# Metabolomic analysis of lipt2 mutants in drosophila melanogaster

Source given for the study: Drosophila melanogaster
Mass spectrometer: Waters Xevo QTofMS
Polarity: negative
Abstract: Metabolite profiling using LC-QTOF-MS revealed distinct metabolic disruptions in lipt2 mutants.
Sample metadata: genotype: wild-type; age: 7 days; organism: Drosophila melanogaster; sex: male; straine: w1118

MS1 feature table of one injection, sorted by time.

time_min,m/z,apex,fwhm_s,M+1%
16.20,181.075,2.4e1,11,-
16.20,705.393,1.3e1,5,-
16.20,219.042,1.0e1,5,-
16.20,97.967,7.1e0,13,-
16.22,462.344,2.3e1,6,-
16.22,743.594,2.2e1,7,-
16.22,760.521,1.4e1,6,-
16.22,867.658,8.3e0,4,-
16.23,499.314,2.5e1,8,-
16.23,128.036,1.9e1,10,-
16.23,155.869,1.3e1,7,-
16.23,683.522,1.2e1,6,-
16.24,892.563,2.2e1,6,-
16.24,606.429,1.4e1,5,-
16.24,339.215,9.4e0,6,-
16.24,221.083,9.1e0,5,-
16.24,621.456,8.4e0,10,-
16.24,110.981,6.1e0,6,-
16.25,747.456,2.4e1,7,-
16.25,828.573,1.9e1,6,-
16.25,867.443,1.5e1,4,-
16.25,623.436,1.3e1,8,-
16.25,150.022,9.1e0,6,-
16.25,87.008,8.1e0,20,-
16.25,74.939,7.1e0,4,-
16.26,619.464,1.6e1,13,-
16.26,577.410,1.4e1,4,-
16.26,219.046,1.3e1,18,-
16.27,673.393,1.4e1,10,-
16.27,133.013,1.2e1,18,-
16.27,824.419,1.2e1,11,-
16.27,825.408,8.6e0,4,-
16.29,849.532,2.4e1,3,-
16.29,282.253,2.2e1,9,-
16.29,483.318,1.3e1,5,-
16.29,674.401,1.2e1,8,-
16.30,563.404,2.5e1,19,-
16.30,829.576,1.8e1,14,-
16.30,605.454,1.8e1,3,-
16.30,340.326,1.3e1,9,-
16.31,231.870,2.4e1,11,-
16.31,491.364,1.8e1,13,-
16.31,481.336,1.6e1,6,-
16.31,171.100,1.2e1,6,-
16.32,102.931,2.0e1,10,-
16.32,865.445,1.9e1,11,-
16.32,269.244,1.7e1,8,-
16.32,119.036,1.6e1,27,-
16.32,737.455,1.6e1,8,-
16.33,227.199,3.0e1,6,-
16.33,945.620,2.0e1,4,-
16.33,551.366,1.6e1,6,-
16.33,222.087,6.9e0,6,-
16.34,308.226,2.7e1,9,-
16.34,135.897,2.6e1,15,-
16.34,461.336,2.3e1,4,-
16.34,691.535,1.4e1,4,-
16.34,205.095,1.0e1,8,-
16.36,127.003,3.1e1,14,-
16.36,583.451,2.5e1,6,32
16.36,365.348,1.7e1,7,-
16.36,866.469,1.5e1,6,-
16.36,229.024,1.1e1,6,-
16.36,325.229,7.1e0,8,-
16.37,746.425,2.1e1,7,-
16.37,700.482,1.2e1,5,-
16.37,135.047,3.0e0,6,-
16.38,753.546,3.7e1,37,-
16.38,743.597,3.6e1,4,54
16.38,135.895,3.0e1,22,-
16.38,280.236,3.0e1,13,-
16.38,663.430,2.9e1,7,-
16.38,550.357,2.6e1,6,-
16.38,777.612,1.2e1,8,-
16.39,956.649,3.4e1,4,-
16.39,955.633,3.1e1,3,-
16.39,227.202,2.8e1,15,-
16.39,715.566,2.3e1,8,-
16.39,957.631,2.3e1,4,-
16.39,747.414,1.6e1,6,-
16.39,900.590,1.5e1,8,-
16.39,221.091,1.0e1,6,-
16.40,155.865,1.2e1,8,-
16.40,166.017,1.0e1,9,-
16.40,171.942,9.1e0,10,-
16.40,146.984,8.1e0,7,-
16.41,102.934,3.2e1,9,-
16.41,850.505,1.6e1,3,-
16.41,627.465,1.0e1,12,-
16.43,137.035,2.7e1,31,-
16.43,387.269,1.6e1,10,-
16.43,946.612,1.1e1,6,-
16.43,171.104,1.0e1,10,-
16.44,231.868,2.5e1,3,-
16.44,909.680,1.5e1,6,-
16.44,491.357,1.4e1,4,-
16.44,267.227,1.0e1,10,-
16.44,254.225,9.1e0,11,-
16.44,675.382,8.7e0,4,-
16.44,182.989,4.9e0,5,-
